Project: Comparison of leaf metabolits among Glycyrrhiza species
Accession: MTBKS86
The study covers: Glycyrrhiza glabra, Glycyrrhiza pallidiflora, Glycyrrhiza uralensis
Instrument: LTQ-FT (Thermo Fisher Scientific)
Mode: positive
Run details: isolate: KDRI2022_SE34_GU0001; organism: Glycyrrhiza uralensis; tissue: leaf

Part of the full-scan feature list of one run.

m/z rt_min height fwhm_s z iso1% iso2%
799.158 26.96 4.5e4 11 1 42 -
821.139 26.96 1.7e4 12 1 43 -
810.901 26.99 2.9e4 109 - - -
656.292 27.02 5.8e4 10 1 25 -
661.247 27.02 3.4e4 10 1 50 -
492.208 27.05 3.0e4 12 1 26 -
847.252 27.05 1.6e4 9 - - -
497.163 27.08 2.7e4 8 - - -
691.149 27.11 1.9e4 9 - - -
470.223 27.13 1.8e4 9 - - -
380.032 27.16 5.5e4 30 1 20 -
379.039 27.16 3.1e4 20 - - -
649.108 27.16 2.3e4 9 1 44 -
293.569 27.18 3.4e4 21 - - -
293.563 27.20 2.6e4 10 - - -
584.106 27.20 2.4e4 17 - - -
1174.433 27.20 2.2e4 21 - - -
866.689 27.20 1.8e4 14 - - -
866.706 27.23 9.2e4 14 1 23 -
283.073 27.23 5.8e4 8 2 19 -
343.081 27.23 4.2e4 14 2 52 -
1151.200 27.23 3.6e4 17 1 64 21
1154.296 27.23 2.1e4 17 - - -
866.154 27.23 2.0e4 14 2 101 -
427.102 27.23 2.0e4 8 - - -
1148.277 27.25 5.8e4 12 2 109 -
283.077 27.25 3.6e4 12 - - -
564.630 27.25 1.9e4 12 - - -
547.145 27.27 8.7e4 14 1 28 -
1129.220 27.27 7.8e4 12 1 47 16
282.570 27.27 5.8e4 10 2 35 -
282.568 27.27 5.4e4 14 2 38 -
529.134 27.27 4.7e4 11 - - -
377.042 27.27 4.2e4 10 - - -
456.213 27.27 2.4e4 10 - - -
564.653 27.27 2.3e4 12 - - -
584.622 27.27 1.8e4 17 - - -
445.113 27.27 1.5e4 12 - - -
282.584 27.29 5.4e4 7 2 24 -
1151.254 27.29 2.9e4 15 1 80 -
866.187 27.29 2.7e4 14 1 73 -
584.608 27.29 1.9e4 17 - - -
1430.353 27.29 1.7e4 11 2 157 -
1151.333 27.29 1.6e4 14 - - -
359.748 27.32 1.6e4 21 - - -
866.205 27.34 8.8e4 15 1 59 -
1153.293 27.36 5.4e4 17 - - -
565.189 27.36 1.7e4 5 - - -
235.181 27.38 9.6e4 10 1 11 -
587.149 27.38 5.3e4 19 - - -
1173.431 27.38 4.1e4 19 - - -
343.081 27.38 4.1e4 7 - - -
589.143 27.41 2.8e4 21 - - -
331.102 27.41 2.1e4 7 - - -
393.175 27.41 1.8e4 6 - - -
349.092 27.41 1.7e4 6 - - -
410.202 27.43 5.3e4 7 - - -
533.127 27.43 2.6e4 10 - - -
651.156 27.46 2.2e4 16 1 42 -
691.149 27.46 2.1e4 16 - - -
979.308 27.46 1.8e4 12 1 50 -
1067.265 27.46 1.7e4 7 1 46 -
463.124 27.46 1.6e4 7 - - -
271.188 27.51 2.5e4 17 - - -
236.184 27.51 1.8e4 12 - - -
481.134 27.51 1.8e4 9 - - -
503.116 27.53 4.4e4 11 1 20 -
377.042 27.53 3.6e4 13 - - -
410.191 27.53 2.6e4 11 - - -
415.146 27.53 2.1e4 11 - - -
411.206 27.53 1.8e4 11 - - -
611.288 27.53 1.8e4 148 - - -
319.081 27.53 1.7e4 8 - - -
355.100 27.56 2.0e4 14 - - -
393.165 27.56 2.0e4 11 - - -
413.220 27.56 1.5e4 5 - - -
649.138 27.58 5.3e4 11 1 39 -
308.001 27.58 5.2e4 31 - - -
703.149 27.61 8.2e4 11 1 39 -
681.136 27.61 8.1e4 12 1 28 7
380.032 27.61 5.8e4 16 - - -
681.155 27.61 5.7e4 12 1 25 -
412.206 27.61 2.7e4 11 1 25 -
412.214 27.61 2.0e4 12 - - -
380.022 27.61 1.7e4 816 1 16 -
760.141 27.61 1.6e4 9 - - -
379.039 27.63 2.8e4 52 - - -
340.575 27.63 2.5e4 11 - - -
395.191 27.63 2.4e4 8 - - -
417.161 27.63 2.0e4 11 - - -
811.359 27.63 2.0e4 8 - - -
340.583 27.63 1.9e4 9 - - -
703.116 27.63 1.6e4 11 1 28 -
355.094 27.66 3.1e4 12 1 15 -
653.172 27.66 1.7e4 15 - - -
332.134 27.71 1.9e4 9 - - -
565.147 27.71 1.7e4 6 - - -
337.090 27.73 8.6e4 11 1 16 -
309.999 27.73 3.6e4 12 - - -
337.082 27.73 1.6e4 11 1 18 -
595.166 27.76 1.8e4 11 1 46 -
307.994 27.76 1.5e4 95 - - -
757.220 27.79 3.6e4 8 1 29 -
385.160 27.81 2.2e4 5 - - -
698.193 27.81 1.9e4 11 - - -
390.115 27.81 1.8e4 8 - - -
689.133 27.84 1.6e4 10 - - -
410.202 27.86 5.9e4 6 1 29 15
390.116 27.89 5.6e4 7 - - -
252.087 27.89 2.5e4 12 - - -
340.575 27.89 1.8e4 7 - - -
469.354 27.89 1.8e4 40 - - -
611.161 27.91 7.7e4 11 1 30 -
385.161 27.91 7.5e4 11 1 14 -
681.155 27.91 4.3e4 14 1 27 -
633.143 27.91 3.7e4 9 - - -
416.161 27.91 1.9e4 9 - - -
385.151 27.91 1.5e4 9 - - -
681.136 27.95 7.1e4 12 1 26 -
847.204 27.95 6.7e4 9 1 45 11
864.278 27.95 3.4e4 9 1 29 -
869.184 27.95 2.9e4 9 1 42 -
869.217 27.95 2.7e4 11 - - -
885.199 27.95 2.7e4 9 - - -
704.152 27.95 2.7e4 14 1 31 -
494.260 27.95 2.1e4 9 - - -
340.584 27.95 1.5e4 8 - - -
847.234 27.99 7.5e4 11 1 45 6
658.235 27.99 2.3e4 25 - - -
443.102 27.99 2.1e4 11 - - -
423.626 27.99 1.9e4 8 - - -
423.613 27.99 1.8e4 9 - - -
271.188 28.02 2.7e4 38 1 26 -
579.150 28.05 6.4e4 17 1 34 -
627.130 28.05 5.9e4 13 1 31 -
309.998 28.05 3.9e4 11 1 16 -
282.572 28.05 3.4e4 11 - - -
282.577 28.05 3.1e4 9 - - -
313.578 28.05 2.6e4 11 - - -
353.568 28.05 2.2e4 9 - - -
587.114 28.05 2.1e4 11 1 26 -
649.110 28.05 2.1e4 11 1 35 -
587.129 28.05 2.0e4 13 - - -
313.571 28.05 1.5e4 13 - - -
282.579 28.07 2.8e4 9 - - -
739.209 28.07 2.1e4 9 - - -
282.581 28.07 1.8e4 11 - - -
343.081 28.10 1.7e4 7 2 53 -
649.268 28.14 6.4e4 11 1 35 -
644.313 28.14 6.2e4 9 1 22 -
410.191 28.14 3.2e4 12 - - -
467.116 28.14 3.1e4 11 - - -
410.198 28.14 2.0e4 9 - - -
610.275 28.14 1.9e4 67 - - -
415.153 28.14 1.5e4 9 - - -
380.032 28.17 5.1e4 17 - - -
393.165 28.17 2.7e4 9 - - -
415.146 28.17 2.5e4 12 - - -
445.134 28.17 2.0e4 11 - - -
462.161 28.17 1.8e4 12 - - -
393.172 28.17 1.8e4 9 - - -
449.108 28.20 8.1e4 10 1 27 -
769.183 28.20 1.6e4 14 - - -
703.149 28.23 5.3e4 13 1 37 -
681.136 28.23 3.8e4 12 - - -
681.155 28.23 3.2e4 10 1 16 -
698.161 28.23 2.0e4 12 - - -
698.181 28.23 1.9e4 10 1 29 -
380.032 28.25 5.2e4 6 - - -
271.188 28.25 2.6e4 32 - - -
431.132 28.28 8.8e4 11 1 11 -
352.160 28.28 2.1e4 6 - - -
834.319 28.28 2.0e4 8 - - -
469.354 28.28 1.7e4 65 1 36 -
839.275 28.28 1.7e4 6 - - -
667.151 28.30 5.7e4 10 1 38 -
409.149 28.30 4.8e4 11 1 30 -
621.182 28.30 4.2e4 10 1 36 -
426.164 28.30 2.7e4 11 1 26 -
426.173 28.30 2.6e4 15 1 25 -
265.078 28.30 2.3e4 8 - - -
493.102 28.30 1.7e4 11 - - -
431.119 28.30 1.5e4 13 - - -
352.160 28.36 3.6e4 9 - - -
739.209 28.39 2.1e4 10 1 38 -
665.133 28.42 2.4e4 11 - - -
643.151 28.44 5.0e4 13 1 25 -
497.199 28.48 2.9e4 11 - - -
308.001 28.51 4.7e4 31 - - -
295.093 28.51 2.2e4 14 - - -
379.040 28.51 2.0e4 13 - - -
586.250 28.51 1.8e4 10 1 46 -
624.260 28.55 2.4e4 10 1 39 -
591.205 28.55 2.1e4 10 - - -
609.218 28.55 1.9e4 8 - - -
629.216 28.55 1.7e4 12 1 40 -
481.096 28.57 9.1e4 12 1 18 -
380.032 28.57 5.4e4 24 1 22 -
476.140 28.57 4.7e4 12 1 24 -
607.203 28.57 3.8e4 12 1 26 -
379.039 28.57 3.1e4 79 - - -
463.085 28.57 2.4e4 10 - - -
458.130 28.57 1.6e4 8 - - -
311.995 28.57 1.6e4 41 - - -
459.099 28.57 1.5e4 12 1 23 -
475.218 28.57 1.5e4 8 - - -
786.283 28.59 7.7e4 12 1 32 -
791.239 28.59 5.8e4 10 1 42 -
441.090 28.59 3.3e4 10 1 16 -
538.087 28.59 2.6e4 14 - - -
786.242 28.59 1.9e4 14 1 31 -
791.196 28.59 1.6e4 10 - - -
786.268 28.59 1.6e4 14 - - -
939.203 28.59 1.6e4 6 - - -
791.224 28.59 1.5e4 12 1 30 -
589.192 28.62 6.2e4 12 1 25 -
309.998 28.62 4.1e4 21 - - -
380.117 28.62 1.6e4 10 - - -
475.218 28.65 2.6e4 11 1 20 -
465.103 28.68 5.8e4 13 1 25 -
356.569 28.68 4.7e4 7 2 30 -
497.183 28.68 3.1e4 10 1 20 37
492.228 28.68 3.0e4 13 1 27 31
497.193 28.68 2.1e4 12 - - -
237.714 28.68 1.7e4 7 - - -
613.161 28.71 1.8e4 9 2 70 -
356.579 28.74 7.0e4 11 - - -
735.103 28.74 6.7e4 11 1 26 -
356.570 28.74 6.6e4 9 2 22 -
735.126 28.74 5.2e4 11 1 21 -
396.569 28.74 4.9e4 9 2 34 -
449.108 28.74 4.6e4 11 1 27 -
732.130 28.74 3.6e4 9 2 75 -
356.583 28.74 2.8e4 11 2 25 -
751.104 28.74 2.6e4 11 1 31 -
730.184 28.74 2.5e4 11 - - -
237.715 28.74 2.4e4 9 - - -
1447.287 28.74 2.4e4 9 1 79 -
1425.305 28.74 2.2e4 7 - - -
757.121 28.74 1.9e4 13 - - -
793.254 28.83 2.3e4 9 - - -
788.298 28.83 2.3e4 9 1 65 -
771.272 28.83 2.1e4 11 - - -
540.947 28.83 1.7e4 19 - - -
377.042 28.86 3.6e4 19 - - -
811.403 28.86 1.7e4 55 - - -
783.162 28.89 8.7e4 11 1 30 -
805.145 28.89 3.1e4 11 1 40 -
810.874 28.89 2.9e4 145 2 52 -
783.121 28.89 2.0e4 9 - - -
565.155 28.92 3.8e4 12 1 31 -
393.175 28.92 2.1e4 7 - - -
473.202 28.95 5.2e4 9 1 27 -
379.100 28.95 3.7e4 12 1 24 -
374.145 28.98 5.9e4 13 1 14 -
380.032 28.98 5.3e4 17 1 25 -
410.202 28.98 4.2e4 8 1 28 -
581.187 28.98 2.5e4 9 - - -
271.189 28.98 2.1e4 8 - - -
371.168 28.98 1.5e4 7 - - -
495.167 29.00 2.3e4 12 1 28 -
490.212 29.00 2.1e4 12 1 31 -
301.052 29.00 1.8e4 6 - - -
473.202 29.05 5.7e4 9 1 24 -
240.545 29.05 5.5e4 6 - - -
308.001 29.05 5.1e4 78 - - -
240.549 29.05 4.7e4 12 2 23 -
975.276 29.05 3.4e4 9 1 50 -
240.548 29.05 2.2e4 13 2 48 -
393.176 29.08 8.9e4 10 1 14 -
415.158 29.08 8.0e4 13 1 29 -
500.072 29.08 6.8e4 10 2 44 -
319.045 29.08 5.1e4 7 - - -
377.042 29.08 3.9e4 6 1 10 -
740.117 29.08 3.7e4 9 2 73 -
983.108 29.08 3.7e4 10 1 52 -
301.053 29.08 3.4e4 12 2 28 -
895.250 29.08 2.8e4 9 1 41 -
983.147 29.08 2.7e4 9 1 61 23
1089.373 29.08 2.7e4 12 1 43 -
393.165 29.08 1.9e4 10 - - -
410.191 29.08 1.8e4 13 - - -
415.146 29.08 1.8e4 12 - - -
584.144 29.08 1.7e4 9 - - -
240.545 29.10 5.8e4 7 - - -
240.550 29.10 5.2e4 7 2 21 -
503.063 29.10 4.5e4 13 1 28 -
535.145 29.10 3.9e4 10 1 20 -
961.128 29.10 2.7e4 7 1 38 -
651.156 29.10 2.5e4 9 1 43 -
565.050 29.10 1.9e4 13 - - -
980.163 29.10 1.9e4 7 2 105 -
961.166 29.10 1.7e4 7 - - -
929.200 29.10 1.6e4 7 - - -
456.111 29.12 1.5e4 6 - - -
1177.253 29.17 6.8e4 8 1 57 18
380.032 29.17 6.2e4 26 - - -
1199.234 29.17 5.5e4 9 1 48 -
697.178 29.17 4.1e4 10 1 22 99
377.042 29.17 3.6e4 8 - - -
608.103 29.17 3.5e4 8 2 51 -
388.571 29.17 2.1e4 8 - - -
1194.281 29.17 1.6e4 5 1 52 -
540.612 29.17 1.5e4 13 - - -
697.129 29.20 9.7e4 10 1 43 10
719.109 29.20 3.5e4 9 1 31 -
271.188 29.20 3.3e4 57 1 18 -
540.244 29.20 2.3e4 9 - - -
309.999 29.23 3.8e4 12 - - -
545.200 29.23 2.1e4 9 - - -
716.135 29.23 1.7e4 7 - - -
1021.247 29.23 1.7e4 9 - - -
665.156 29.32 3.4e4 12 - - -
446.165 29.39 1.7e4 6 - - -
713.156 29.42 7.2e4 12 1 32 -
735.139 29.42 2.0e4 10 - - -
713.144 29.42 1.6e4 14 - - -
451.121 29.45 3.8e4 11 - - -
446.166 29.49 4.2e4 9 1 21 -
377.042 29.49 3.6e4 25 - - -
473.202 29.49 2.6e4 10 - - -
495.184 29.49 2.1e4 10 - - -
933.252 29.52 2.6e4 11 - - -
235.181 29.55 9.1e4 7 1 3 -
311.995 29.55 1.7e4 46 - - -
454.172 29.60 7.8e4 9 1 16 -
751.134 29.60 6.7e4 9 1 34 -
535.125 29.60 5.8e4 9 1 19 -
729.116 29.60 5.4e4 9 - - -
729.139 29.60 3.8e4 9 1 37 -
379.039 29.60 2.6e4 8 - - -
751.121 29.60 2.2e4 9 1 24 -
751.097 29.60 1.7e4 9 1 39 -
492.244 29.60 1.6e4 13 - - -
267.567 29.60 1.5e4 9 - - -
720.293 29.60 1.5e4 8 - - -
563.124 29.68 2.6e4 9 2 53 -
727.173 29.68 2.5e4 9 1 34 -
1094.431 29.68 2.0e4 9 - - -
505.119 29.68 1.7e4 20 - - -
521.097 29.70 9.8e4 21 1 22 -
1109.276 29.70 3.8e4 9 1 55 -
652.148 29.70 3.7e4 9 - - -
506.187 29.70 2.8e4 11 - - -
325.571 29.70 2.2e4 8 - - -
673.108 29.70 2.1e4 9 - - -
326.080 29.70 1.6e4 7 - - -
511.143 29.70 1.6e4 9 - - -
380.032 29.73 5.7e4 21 - - -
454.157 29.73 4.0e4 15 - - -
437.131 29.73 3.0e4 13 1 21 -
379.039 29.73 2.6e4 16 - - -
1045.419 29.73 2.3e4 18 - - -
299.589 29.73 1.6e4 16 - - -
456.104 29.73 1.6e4 15 2 37 -
521.079 29.73 1.6e4 21 - - -
591.205 29.73 1.5e4 9 - - -
957.236 29.75 3.1e4 13 1 37 -
890.257 29.75 2.9e4 12 1 54 -
599.197 29.75 1.6e4 12 - - -
911.229 29.75 1.6e4 12 - - -
674.187 29.78 9.8e4 12 2 70 -
456.118 29.78 9.3e4 15 2 43 -
275.092 29.78 8.2e4 12 1 16 -
873.283 29.78 6.0e4 12 1 46 -
892.256 29.78 4.9e4 10 2 106 -
1060.424 29.78 2.8e4 10 1 53 -
275.089 29.78 2.0e4 12 - - -
1065.381 29.78 1.8e4 9 1 85 -
895.212 29.78 1.8e4 12 - - -
674.156 29.78 1.7e4 9 2 61 -
895.265 29.81 9.0e4 12 1 49 10
629.242 29.81 8.2e4 12 1 28 -
309.999 29.81 4.0e4 15 - - -
890.290 29.81 4.0e4 13 1 35 -
275.086 29.81 2.7e4 15 - - -
1028.485 29.81 2.6e4 16 2 113 -
895.245 29.81 2.2e4 12 - - -
475.218 29.81 2.1e4 13 - - -
873.232 29.81 1.9e4 9 1 43 -
873.265 29.81 1.9e4 10 - - -
279.076 29.81 1.7e4 20 - - -
624.260 29.81 1.6e4 10 - - -
459.112 29.81 1.6e4 13 - - -
459.121 29.81 1.5e4 13 - - -
275.092 29.84 5.2e4 7 - - -
697.162 29.84 3.0e4 10 1 49 -
457.207 29.84 2.2e4 7 - - -
380.032 29.87 5.4e4 7 - - -
492.208 29.93 3.2e4 8 - - -
497.163 29.93 2.3e4 8 - - -
308.001 29.95 5.9e4 35 - - -
379.039 29.95 2.7e4 9 - - -
271.188 29.95 2.3e4 9 - - -
677.170 29.95 1.8e4 9 - - -
672.214 29.95 1.7e4 10 - - -
673.138 29.97 6.9e4 10 1 41 -
651.128 30.00 6.6e4 10 1 42 12
743.168 30.00 2.4e4 10 - - -
709.186 30.00 2.4e4 10 - - -
